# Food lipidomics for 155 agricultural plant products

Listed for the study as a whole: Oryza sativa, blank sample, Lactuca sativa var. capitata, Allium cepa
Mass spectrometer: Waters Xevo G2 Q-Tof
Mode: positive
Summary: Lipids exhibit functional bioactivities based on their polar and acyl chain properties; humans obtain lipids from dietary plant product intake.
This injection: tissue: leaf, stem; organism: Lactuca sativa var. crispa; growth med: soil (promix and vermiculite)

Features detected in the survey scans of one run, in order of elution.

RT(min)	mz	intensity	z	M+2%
8.75	756.549	4.8e2	-	-
8.75	888.805	4.7e2	-	-
8.75	675.706	4.5e2	-	-
8.77	965.834	1.1e3	-	-
8.77	893.544	6.5e2	-	-
8.77	661.586	4.0e2	-	-
8.77	392.291	3.6e2	-	-
8.77	1291.251	3.5e2	-	-
8.77	1285.340	3.4e2	-	-
8.77	782.570	2.9e2	-	-
8.79	994.867	1.3e3	1	-
8.79	964.820	1.1e3	-	-
8.79	716.507	6.6e2	-	-
8.79	575.508	5.0e2	-	-
8.81	752.732	3.8e2	-	-
8.81	841.765	3.7e2	-	-
8.82	929.852	8.1e2	-	-
8.82	955.843	3.3e2	-	-
8.83	929.816	6.1e2	-	-
8.83	693.622	5.4e2	-	-
8.83	889.796	4.5e2	-	-
8.83	954.860	1.2e3	-	-
8.83	871.587	1.2e3	-	-
8.83	241.200	5.6e2	-	-
8.83	894.526	4.7e2	-	-
8.83	169.138	4.0e2	-	-
8.84	687.625	6.2e2	-	-
8.84	279.155	3.2e2	-	-
8.84	646.654	3.1e2	-	-
8.85	749.615	6.4e2	-	-
8.85	1064.930	5.4e2	1	-
8.85	167.030	5.0e2	-	-
8.85	784.543	3.3e2	-	-
8.86	1282.345	1.3e3	-	-
8.86	732.652	6.5e2	-	-
8.86	878.817	6.0e2	-	-
8.86	687.605	6.0e2	-	-
8.86	780.561	5.2e2	-	-
8.86	1063.906	4.3e2	-	-
8.86	111.091	3.7e2	-	-
8.86	1218.364	3.5e2	-	-
8.86	425.801	3.4e2	-	-
8.86	894.569	3.2e2	-	-
8.86	782.579	2.9e2	-	-
8.87	643.640	9.2e2	-	-
8.87	706.640	7.9e2	-	-
8.87	857.744	5.9e2	-	-
8.87	840.759	3.9e2	-	-
8.87	751.731	3.8e2	-	-
8.87	646.644	3.3e2	-	-
8.87	713.508	4.2e2	-	-
8.87	832.799	3.3e2	-	-
8.88	147.929	9.2e2	-	-
8.88	838.776	7.4e2	-	-
8.88	536.451	6.8e2	-	-
8.88	750.630	4.5e2	-	-
8.88	928.813	4.1e2	-	-
8.88	1217.397	3.9e2	-	-
8.88	893.825	3.6e2	-	-
8.88	1218.432	3.6e2	-	-
8.88	139.122	3.6e2	-	-
8.88	880.806	3.3e2	-	-
8.88	794.752	3.1e2	-	-
8.88	1320.414	6.3e2	-	-
8.88	1004.850	4.6e2	-	-
8.88	831.774	4.0e2	-	-
8.88	731.646	2.8e2	-	-
8.88	188.961	9.3e2	-	-
8.88	1064.909	4.1e2	-	-
8.88	707.643	3.6e2	-	-
8.89	838.789	1.0e3	-	-
8.89	547.514	4.7e2	-	-
8.89	687.595	4.5e2	-	-
8.89	732.667	3.9e2	-	-
8.89	562.534	3.5e2	-	-
8.89	1216.387	3.4e2	-	-
8.89	688.609	3.2e2	-	-
8.89	746.677	3.1e2	-	-
8.89	391.282	1.4e3	1	-
8.89	129.101	4.2e2	-	-
8.90	636.664	9.8e2	-	-
8.90	1281.374	7.1e2	-	-
8.90	718.652	4.8e2	-	-
8.90	536.432	1.6e3	1	-
8.90	617.624	1.6e3	1	-
8.90	1319.367	7.8e2	1	-
8.90	149.023	7.6e2	-	-
8.90	839.788	7.0e2	1	-
8.90	687.607	3.7e2	-	-
8.90	873.573	3.0e2	-	-
8.90	167.035	2.9e2	-	-
8.90	128.108	2.9e2	-	-
8.91	712.493	1.5e3	-	-
8.91	695.466	5.8e2	-	-
8.91	871.541	5.4e2	-	-
8.91	410.377	5.3e2	-	-
8.91	719.656	4.2e2	-	-
8.91	865.797	3.9e2	-	-
8.91	693.449	2.9e2	-	-
8.91	889.816	2.9e2	-	-
8.91	675.669	7.7e2	-	-
8.91	279.228	5.3e2	-	-
8.91	829.707	3.7e2	-	-
8.92	917.833	8.0e2	1	-
8.92	716.514	6.6e2	-	-
8.92	781.516	5.3e2	-	-
8.92	881.752	4.2e2	-	-
8.92	575.512	3.8e2	-	-
8.92	992.862	3.4e2	-	-
8.93	838.796	9.4e2	-	-
8.93	688.496	6.3e2	-	-
8.93	396.361	6.0e2	-	-
8.93	695.645	5.8e2	-	-
8.93	905.822	5.5e2	-	-
8.93	114.091	3.7e2	-	-
8.94	850.775	7.9e2	-	-
8.94	1309.254	6.4e2	-	-
8.94	1369.265	4.9e2	-	-
8.94	919.855	3.0e2	-	-
8.95	688.480	5.8e2	-	-
8.95	666.588	5.4e2	-	-
8.95	721.666	3.3e2	-	-
8.95	719.640	3.1e2	-	-
8.95	425.790	3.1e2	-	-
8.96	735.656	7.0e2	-	-
8.96	783.501	6.1e2	1	-
8.96	918.804	5.0e2	-	-
8.96	830.722	5.0e2	-	-
8.96	279.160	4.5e2	-	-
8.96	425.798	4.0e2	-	-
8.96	698.596	3.1e2	-	-
8.97	980.870	8.0e2	-	-
8.97	190.960	6.1e2	-	-
8.97	994.843	5.7e2	-	-
8.97	879.821	5.5e2	-	-
8.97	890.047	4.3e2	2	-
8.97	125.108	3.1e2	-	-
8.99	190.957	8.8e2	-	-
8.99	832.790	7.6e2	-	-
8.99	781.504	5.9e2	-	-
8.99	1276.377	5.6e2	-	-
8.99	1372.197	4.2e2	1	-
8.99	1370.249	3.2e2	1	-
8.99	719.470	3.1e2	-	-
9.00	1019.886	3.2e2	-	-
9.00	241.203	2.9e2	-	-
9.01	831.773	1.6e3	-	-
9.01	832.779	1.4e3	1	-
9.01	170.129	8.7e2	-	-
9.01	695.646	6.8e2	-	-
9.01	865.807	5.2e2	-	-
9.01	171.141	3.2e2	-	-
9.01	689.494	3.0e2	-	-
9.03	879.611	6.9e2	-	-
9.03	537.439	6.8e2	-	-
9.03	716.523	6.1e2	-	-
9.03	994.880	4.5e2	1	-
9.03	183.147	3.9e2	-	-
9.04	735.690	6.5e2	-	-
9.04	358.365	6.4e2	-	-
9.04	710.471	5.8e2	-	-
9.05	391.283	1.1e3	-	-
9.05	758.574	4.5e2	-	-
9.05	864.817	4.5e2	-	-
9.05	697.484	3.1e2	-	-
9.05	779.753	2.9e2	-	-
9.06	872.574	9.4e2	-	-
9.06	707.650	8.3e2	-	-
9.06	713.486	4.8e2	-	-
9.06	1358.279	4.4e2	-	-
9.06	880.612	3.2e2	-	-
9.06	636.672	3.2e2	-	-
9.06	719.459	2.8e2	-	-
9.07	782.542	4.4e2	-	-
9.07	687.667	3.5e2	-	-
9.07	695.475	3.4e2	-	-
9.07	781.515	2.9e2	-	-
9.08	940.825	1.5e3	1	9
9.08	191.178	5.8e2	-	-
9.08	149.028	4.6e2	-	-
9.08	943.841	2.9e2	-	-
9.08	693.539	2.8e2	-	-
9.08	410.386	1.1e3	-	-
9.08	1022.893	7.4e2	-	-
9.08	118.086	3.4e2	-	-
9.09	706.647	1.3e3	-	-
9.09	546.518	1.2e3	-	-
9.09	643.647	1.1e3	-	-
9.10	871.569	1.3e3	-	-
9.10	643.633	1.2e3	1	-
9.11	714.495	1.2e3	1	-
9.11	970.869	5.4e2	-	-
9.11	931.863	4.5e2	-	-
9.11	852.779	3.7e2	-	-
9.11	171.149	3.4e2	-	-
9.11	995.895	3.1e2	-	-
9.12	688.497	4.1e2	-	-
9.12	662.690	4.0e2	-	-
9.12	756.566	3.9e2	-	-
9.12	933.798	3.6e2	-	-
